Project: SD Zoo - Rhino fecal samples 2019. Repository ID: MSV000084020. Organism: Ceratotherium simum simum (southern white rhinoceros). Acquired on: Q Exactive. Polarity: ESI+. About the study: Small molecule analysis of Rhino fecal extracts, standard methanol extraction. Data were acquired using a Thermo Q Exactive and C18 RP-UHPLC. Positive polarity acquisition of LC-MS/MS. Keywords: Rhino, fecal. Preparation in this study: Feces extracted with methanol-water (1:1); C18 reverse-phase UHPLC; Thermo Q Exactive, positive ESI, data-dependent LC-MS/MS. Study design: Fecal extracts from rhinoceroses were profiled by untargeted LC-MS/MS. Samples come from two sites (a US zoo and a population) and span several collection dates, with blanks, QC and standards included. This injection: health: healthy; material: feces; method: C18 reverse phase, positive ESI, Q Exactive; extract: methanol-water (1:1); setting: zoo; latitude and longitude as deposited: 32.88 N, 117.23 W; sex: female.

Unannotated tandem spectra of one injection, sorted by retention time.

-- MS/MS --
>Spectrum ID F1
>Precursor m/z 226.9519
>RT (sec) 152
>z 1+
"m/z (Th)","Abund [%]"
"90.977","100.0"
"116.955","6.8"
"119.086","6.9"
"181.077","7.3"
"199.086","91.8"
"209.268","7.1"
"211.989","8.8"

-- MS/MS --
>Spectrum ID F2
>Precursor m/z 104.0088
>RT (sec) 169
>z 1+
"m/z (Th)","Abund [%]"
"58.066","3.9"
"60.987","13.2"
"78.997","24.9"
"97.008","100.0"
"99.003","7.1"

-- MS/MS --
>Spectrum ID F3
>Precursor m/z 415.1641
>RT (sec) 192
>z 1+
"m/z (Th)","Abund [%]"
"209.048","3.8"
"227.059","33.3"
"245.070","100.0"
"246.074","5.0"
"263.081","46.1"
"264.083","2.2"
"415.165","24.0"

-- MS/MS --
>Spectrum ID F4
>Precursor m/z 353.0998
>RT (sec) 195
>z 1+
"m/z (Th)","Abund [%]"
"53.941","4.7"
"54.081","4.5"
"84.081","22.3"
"165.855","5.9"
"191.815","6.1"
"289.192","10.0"
"307.204","13.1"
"353.100","100.0"

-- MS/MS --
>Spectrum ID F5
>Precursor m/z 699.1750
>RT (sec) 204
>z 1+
"m/z (Th)","Abund [%]"
"237.043","6.2"
"249.044","9.2"
"267.055","5.6"
"298.330","5.2"
"325.075","36.7"
"326.079","6.1"
"336.844","5.0"
"343.086","43.7"
"344.087","5.7"
"347.895","5.0"
"369.065","91.4"
"370.067","13.5"
"387.075","100.0"
"388.081","11.5"

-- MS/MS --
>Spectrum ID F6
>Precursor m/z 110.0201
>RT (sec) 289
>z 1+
"m/z (Th)","Abund [%]"
"67.055","4.3"
"67.935","2.6"
"72.937","3.3"
"77.999","15.5"
"79.055","2.3"
"81.070","3.7"
"86.007","2.9"
"87.004","100.0"
"90.948","3.1"
"96.009","8.7"
"100.024","2.1"
"105.003","3.4"

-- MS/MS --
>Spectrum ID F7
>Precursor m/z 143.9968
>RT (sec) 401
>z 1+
"m/z (Th)","Abund [%]"
"56.965","12.8"
"62.929","5.9"
"70.013","25.3"
"79.018","93.3"
"84.960","100.0"
"88.023","43.9"
"97.991","6.8"
"102.971","16.0"
"116.002","4.8"
"116.972","4.8"
"120.965","5.3"
"121.966","26.8"
"122.019","70.6"
"134.012","4.3"

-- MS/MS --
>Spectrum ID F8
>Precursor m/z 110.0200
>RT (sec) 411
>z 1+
"m/z (Th)","Abund [%]"
"67.055","2.2"
"72.937","3.3"
"77.999","14.7"
"81.070","2.2"
"86.006","4.5"
"87.004","100.0"
"88.004","5.1"
"90.948","2.9"
"96.009","8.0"
"97.010","3.4"

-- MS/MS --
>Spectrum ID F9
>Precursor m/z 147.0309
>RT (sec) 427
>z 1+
"m/z (Th)","Abund [%]"
"56.965","3.3"
"64.928","3.2"
"95.020","2.3"
"97.008","3.4"
"102.008","2.3"
"119.086","3.8"
"122.019","4.3"
"123.964","20.9"
"124.015","100.0"
"130.029","3.3"
"142.026","10.4"
"147.031","4.6"

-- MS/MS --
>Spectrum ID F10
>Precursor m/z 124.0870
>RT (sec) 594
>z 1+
"m/z (Th)","Abund [%]"
"83.060","6.7"
"124.087","100.0"
